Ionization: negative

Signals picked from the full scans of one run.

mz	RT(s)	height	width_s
407.274	1041	2.6e1	11
797.590	1041	1.7e1	5
195.812	1041	1.4e1	4
102.939	1041	1.3e1	5
237.817	1041	9.1e0	4
889.636	1041	5.1e0	4
132.869	1042	1.2e1	3
198.865	1042	1.6e1	4
685.468	1042	9.1e0	7
496.339	1042	5.1e0	4
150.891	1043	1.8e1	14
160.844	1043	1.0e1	7
851.609	1043	7.1e0	5
691.537	1044	2.9e1	6
807.651	1044	2.9e1	4
479.349	1044	2.5e1	6
714.193	1044	1.3e1	8
779.604	1044	6.7e0	3
132.903	1045	2.0e1	6
437.361	1045	1.5e1	4
493.363	1045	1.0e1	4
139.944	1045	6.6e0	4
312.843	1045	1.1e1	4
195.816	1046	1.1e1	4
150.895	1046	1.4e1	11
751.556	1046	7.7e0	4
197.815	1047	2.1e1	8
919.710	1047	1.2e1	6
302.815	1047	1.2e1	5
138.898	1047	6.1e0	4
137.897	1047	1.5e1	3
713.196	1048	2.2e1	4
339.202	1048	1.5e1	3
887.688	1048	1.2e1	2
712.501	1048	9.1e0	3
807.629	1048	2.6e1	5
184.865	1048	2.0e1	9
222.844	1048	1.9e1	9
760.638	1048	1.6e1	3
709.573	1048	1.0e1	7
168.991	1048	6.5e0	5
125.931	1049	1.3e1	5
727.519	1049	1.0e1	4
569.453	1049	7.1e0	4
201.857	1049	3.0e1	12
692.555	1049	1.8e1	3
120.900	1049	1.2e1	8
705.518	1049	9.1e0	5
915.661	1050	3.4e1	4
809.505	1050	1.9e1	3
102.935	1050	1.8e1	10
184.870	1050	2.0e1	5
696.546	1050	1.7e1	5
137.892	1050	1.7e1	5
887.667	1050	1.5e1	3
789.247	1050	6.1e0	5
927.230	1051	9.1e0	4
837.604	1051	6.1e0	6
697.517	1051	2.3e1	3
182.989	1051	1.2e1	4
653.500	1052	1.7e1	3
160.848	1052	1.1e1	6
197.808	1052	1.3e1	3
368.973	1052	1.1e1	8
888.682	1052	1.0e1	5
145.929	1053	1.2e1	8
917.657	1053	1.8e1	5
573.445	1054	1.2e1	7
754.589	1054	6.1e0	3
517.151	1054	4.1e0	4
486.283	1054	1.2e1	5
325.189	1055	2.2e1	7
915.679	1055	2.9e1	12
760.647	1055	1.6e1	5
312.733	1056	3.1e1	3
221.804	1056	2.9e1	3
198.835	1056	2.4e1	5
808.618	1056	1.1e1	5
407.274	1056	2.5e1	7
222.846	1056	1.9e1	4
203.872	1056	1.5e1	4
902.690	1056	1.2e1	7
873.626	1056	8.1e0	7
741.538	1057	1.4e1	3
463.237	1057	1.3e1	5
888.701	1057	1.1e1	4
686.532	1057	1.6e1	5
141.919	1057	1.2e1	4
227.802	1057	9.1e0	4
724.555	1058	8.9e0	4
667.512	1058	2.2e1	3
102.933	1058	1.5e1	7
537.408	1058	5.1e0	5
473.264	1059	2.8e1	11
206.897	1059	6.6e0	4
530.425	1060	2.0e1	5
871.683	1060	1.7e1	7
125.930	1060	2.7e1	11
139.945	1060	1.4e1	8
718.934	1060	7.1e0	5
